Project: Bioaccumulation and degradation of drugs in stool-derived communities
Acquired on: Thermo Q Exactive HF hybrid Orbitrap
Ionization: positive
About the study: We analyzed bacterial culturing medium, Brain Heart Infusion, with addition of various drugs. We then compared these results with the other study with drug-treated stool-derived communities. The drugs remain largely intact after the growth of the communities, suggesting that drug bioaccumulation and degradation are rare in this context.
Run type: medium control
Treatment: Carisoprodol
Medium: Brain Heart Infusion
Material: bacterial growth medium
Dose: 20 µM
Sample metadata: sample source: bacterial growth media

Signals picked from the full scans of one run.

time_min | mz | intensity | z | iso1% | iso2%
1.71 | 259.0792 | 8.3e5 | - | - | -
1.71 | 163.0602 | 6.1e5 | - | - | -
1.71 | 210.1350 | 5.7e5 | - | - | -
1.71 | 221.1285 | 5.3e5 | - | - | -
1.71 | 282.1548 | 4.8e5 | - | - | -
1.71 | 133.0609 | 4.1e5 | - | - | -
1.71 | 271.1124 | 3.9e5 | - | - | -
1.71 | 95.0495 | 3.7e5 | - | - | -
1.72 | 110.0203 | 4.2e6 | - | - | -
1.72 | 254.1234 | 3.1e6 | 1 | 9 | -
1.72 | 146.0713 | 3.0e6 | 1 | 12 | -
1.72 | 144.0809 | 2.1e6 | - | - | -
1.72 | 137.0397 | 1.4e6 | - | - | -
1.72 | 458.0622 | 1.2e6 | - | - | -
1.72 | 137.0746 | 1.1e6 | - | - | -
1.72 | 302.1138 | 1.1e6 | - | - | -
1.72 | 237.0967 | 8.9e5 | - | - | -
1.72 | 89.5072 | 7.3e5 | - | - | -
1.72 | 274.2740 | 7.2e5 | - | - | -
1.72 | 566.0936 | 6.6e5 | - | - | -
1.72 | 297.1456 | 5.8e5 | - | - | -
1.72 | 269.3383 | 5.6e5 | - | - | -
1.72 | 152.0707 | 4.8e5 | - | - | -
1.72 | 101.0343 | 4.4e5 | - | - | -
1.72 | 266.8781 | 4.4e5 | - | - | -
1.72 | 236.1504 | 3.8e5 | - | - | -
1.72 | 178.0727 | 3.7e5 | - | - | -
1.72 | 195.0990 | 3.7e5 | - | - | -
1.73 | 67.0264 | 3.9e6 | - | - | -
1.73 | 284.1395 | 1.8e6 | - | - | -
1.73 | 229.0973 | 1.2e6 | - | - | -
1.73 | 161.1075 | 9.1e5 | - | - | -
1.73 | 67.2761 | 6.3e5 | - | - | -
1.73 | 185.1286 | 6.2e5 | - | - | -
1.73 | 346.1875 | 5.1e5 | - | - | -
1.73 | 230.1290 | 4.4e5 | - | - | -
1.73 | 134.0715 | 4.2e5 | - | - | -
1.73 | 324.2281 | 4.0e5 | - | - | -
1.73 | 148.0870 | 4.0e5 | - | - | -
1.73 | 180.1020 | 4.0e5 | - | - | -
1.73 | 219.0860 | 3.5e5 | - | - | -
1.73 | 136.0757 | 1.3e6 | - | - | -
1.73 | 467.2000 | 1.1e6 | - | - | -
1.73 | 301.1546 | 7.0e5 | - | - | -
1.73 | 150.0585 | 6.5e5 | - | - | -
1.73 | 145.0609 | 5.9e5 | - | - | -
1.73 | 279.1598 | 3.9e5 | - | - | -
1.74 | 128.1072 | 2.8e6 | - | - | -
1.74 | 368.0290 | 2.8e6 | - | - | -
1.74 | 216.0856 | 1.8e6 | - | - | -
1.74 | 213.0869 | 1.3e6 | - | - | -
1.74 | 313.1620 | 1.1e6 | - | - | -
1.74 | 350.1558 | 8.9e5 | - | - | -
1.74 | 296.0329 | 8.6e5 | - | - | -
1.74 | 144.1133 | 6.0e5 | - | - | -
1.74 | 319.1620 | 5.7e5 | - | - | -
1.75 | 98.5124 | 2.7e6 | - | - | -
1.75 | 522.1036 | 2.3e6 | - | - | -
1.75 | 160.1081 | 1.8e6 | - | - | -
1.75 | 201.0871 | 1.6e6 | - | - | -
1.75 | 245.1285 | 6.9e5 | - | - | -
1.75 | 87.0921 | 5.9e5 | - | - | -
1.75 | 251.1757 | 4.6e5 | - | - | -
1.75 | 83.0608 | 4.2e6 | - | - | -
1.75 | 268.1175 | 3.0e6 | - | - | -
1.75 | 363.0501 | 2.7e6 | - | - | -
1.75 | 107.0706 | 1.0e6 | - | - | -
1.75 | 635.1614 | 6.3e5 | - | - | -
1.75 | 534.1031 | 3.6e5 | - | - | -
1.76 | 589.1201 | 1.4e6 | - | - | -
1.76 | 136.0482 | 1.1e6 | - | - | -
1.77 | 116.1436 | 2.5e6 | - | - | -
1.77 | 435.0823 | 2.2e6 | - | - | -
1.77 | 100.1124 | 1.8e6 | - | - | -
1.77 | 195.1606 | 1.1e6 | - | - | -
1.77 | 142.1227 | 1.0e6 | - | - | -
1.77 | 186.1238 | 7.3e5 | - | - | -
1.77 | 230.1441 | 4.1e6 | - | - | -
1.77 | 440.1090 | 1.9e6 | - | - | -
1.77 | 113.7260 | 1.6e6 | - | - | -
1.77 | 104.0709 | 1.3e6 | - | - | -
1.77 | 261.1446 | 1.1e6 | - | - | -
1.77 | 269.1861 | 1.0e6 | - | - | -
1.77 | 309.2285 | 6.9e5 | - | - | -
1.77 | 481.1247 | 6.3e5 | - | - | -
1.77 | 130.1592 | 6.3e5 | - | - | -
1.77 | 246.1700 | 5.2e5 | - | - | -
1.77 | 548.1413 | 4.6e5 | - | - | -
1.78 | 114.4085 | 1.6e6 | - | - | -
1.78 | 255.0175 | 1.1e6 | - | - | -
1.78 | 327.0501 | 1.0e6 | - | - | -
1.78 | 197.1397 | 8.5e5 | - | - | -
1.79 | 141.0006 | 1.1e6 | - | - | -
1.79 | 60.0643 | 7.7e5 | - | - | -
1.79 | 104.0997 | 4.4e6 | - | - | -
1.80 | 106.0689 | 2.7e6 | - | - | -
1.80 | 158.0271 | 1.6e6 | - | - | -
1.81 | 104.4055 | 3.9e6 | - | - | -
1.81 | 103.8103 | 3.5e6 | 3 | 18 | -
1.81 | 89.0424 | 3.4e6 | - | - | -
1.81 | 102.0916 | 2.7e6 | - | - | -
1.81 | 312.1917 | 2.6e6 | - | - | -
1.81 | 292.1292 | 1.4e6 | - | - | -
1.81 | 127.0868 | 1.0e6 | - | - | -
1.81 | 170.1290 | 7.5e5 | - | - | -
1.81 | 202.1228 | 7.1e5 | - | - | -
1.82 | 188.1282 | 4.3e6 | - | - | -
1.82 | 207.2068 | 3.3e6 | - | - | -
1.82 | 168.0962 | 1.0e6 | - | - | -
1.82 | 148.1140 | 7.7e5 | - | - | -
1.83 | 81.0340 | 2.9e6 | - | - | -
1.83 | 60.0814 | 2.1e6 | - | - | -
1.83 | 112.0871 | 1.0e6 | - | - | -
1.83 | 164.1363 | 7.5e5 | - | - | -
1.83 | 273.1447 | 6.4e5 | - | - | -
1.83 | 89.0601 | 5.4e5 | - | - | -
1.84 | 247.1191 | 7.5e5 | - | - | -
1.84 | 328.9155 | 6.6e5 | - | - | -
1.84 | 287.8888 | 6.4e5 | - | - | -
1.84 | 289.0119 | 6.0e5 | - | - | -
1.85 | 251.1755 | 1.9e6 | - | - | -
1.85 | 147.1128 | 7.5e5 | - | - | -
1.85 | 330.0382 | 5.2e5 | - | - | -
1.85 | 156.1021 | 1.5e6 | - | - | -
1.85 | 114.0915 | 1.5e6 | - | - | -
1.85 | 285.1598 | 1.4e6 | - | - | -
1.85 | 187.0867 | 8.5e5 | - | - | -
1.85 | 175.1192 | 8.1e5 | - | - | -
1.86 | 85.0765 | 3.8e6 | - | - | -
1.86 | 186.0762 | 2.8e6 | - | - | -
1.86 | 214.1186 | 2.6e6 | - | - | -
1.86 | 747.3716 | 2.5e6 | 1 | 43 | 12
1.86 | 180.1019 | 1.9e6 | - | - | -
1.86 | 487.2767 | 8.1e5 | - | - | -
1.86 | 624.2464 | 5.5e5 | - | - | -
1.86 | 270.0950 | 4.7e5 | - | - | -
1.86 | 272.1607 | 4.0e5 | - | - | -
1.86 | 98.0716 | 4.0e5 | - | - | -
1.86 | 129.1024 | 3.9e5 | - | - | -
1.86 | 223.9884 | 3.3e5 | - | - | -
1.87 | 208.1810 | 1.3e6 | - | - | -
1.87 | 390.1762 | 9.0e5 | - | - | -
1.87 | 272.1282 | 7.5e5 | - | - | -
1.87 | 311.1061 | 7.2e5 | - | - | -
1.87 | 609.3605 | 4.2e5 | - | - | -
1.87 | 249.1600 | 4.1e5 | - | - | -
1.87 | 243.1452 | 3.9e5 | - | - | -
1.87 | 156.0769 | 4.7e6 | 1 | 7 | -
1.87 | 230.1024 | 4.5e6 | 1 | 12 | -
1.87 | 469.2660 | 7.1e5 | - | - | -
1.87 | 170.0925 | 6.0e5 | - | - | -
1.87 | 100.1124 | 4.7e5 | - | - | -
1.87 | 247.1078 | 3.5e5 | - | - | -
1.88 | 197.1285 | 3.9e6 | 1 | 11 | -
1.88 | 158.0925 | 1.9e6 | - | - | -
1.88 | 313.2122 | 5.8e5 | - | - | -
1.88 | 413.2396 | 5.3e5 | - | - | -
1.88 | 198.1126 | 5.1e5 | - | - | -
1.88 | 181.0972 | 5.0e5 | - | - | -
1.89 | 269.1861 | 3.6e6 | - | - | -
1.89 | 151.0754 | 2.5e6 | 1 | 8 | -
1.89 | 168.1020 | 1.7e6 | - | - | -
1.89 | 182.0812 | 9.6e5 | - | - | -
1.89 | 154.0863 | 7.8e5 | - | - | -
1.89 | 398.2400 | 7.1e5 | 1 | 20 | -
1.89 | 328.1868 | 5.4e5 | - | - | -
1.89 | 212.1031 | 4.7e5 | - | - | -
1.89 | 80.0250 | 4.5e5 | - | - | -
1.89 | 267.1706 | 4.5e5 | - | - | -
1.89 | 307.1442 | 4.4e5 | - | - | -
1.89 | 329.1822 | 3.4e5 | - | - | -
1.89 | 225.1598 | 3.3e5 | - | - | -
1.89 | 171.1129 | 3.3e5 | - | - | -
1.89 | 88.0761 | 4.7e6 | 1 | 5 | -
1.89 | 176.0918 | 1.1e6 | - | - | -
1.89 | 378.2393 | 1.1e6 | 1 | 24 | -
1.89 | 261.1235 | 8.9e5 | - | - | -
1.89 | 220.1081 | 8.8e5 | - | - | -
1.89 | 310.2125 | 8.7e5 | - | - | -
1.89 | 489.3078 | 7.9e5 | - | - | -
1.89 | 416.3232 | 7.8e5 | - | - | -
1.89 | 126.0551 | 7.7e5 | - | - | -
1.89 | 457.3389 | 7.3e5 | - | - | -
1.89 | 219.1129 | 5.3e5 | - | - | -
1.89 | 331.1978 | 5.1e5 | - | - | -
1.89 | 244.2022 | 4.5e5 | - | - | -
1.89 | 651.3710 | 4.5e5 | - | - | -
1.89 | 225.1234 | 4.2e5 | - | - | -
1.89 | 377.0431 | 3.6e5 | - | - | -
1.89 | 261.0906 | 3.4e5 | - | - | -
1.89 | 369.2137 | 3.2e5 | - | - | -
1.90 | 505.2297 | 2.3e6 | 1 | 31 | -
1.90 | 264.1133 | 9.8e5 | - | - | -
1.90 | 293.1134 | 8.6e5 | - | - | -
1.90 | 305.1496 | 6.9e5 | - | - | -
1.91 | 542.2825 | 1.0e6 | 1 | 28 | -
1.91 | 155.0815 | 9.5e5 | - | - | -
1.91 | 86.0605 | 8.4e5 | - | - | -
1.91 | 271.1438 | 8.4e5 | - | - | -
1.91 | 586.3814 | 6.9e5 | 1 | 29 | -
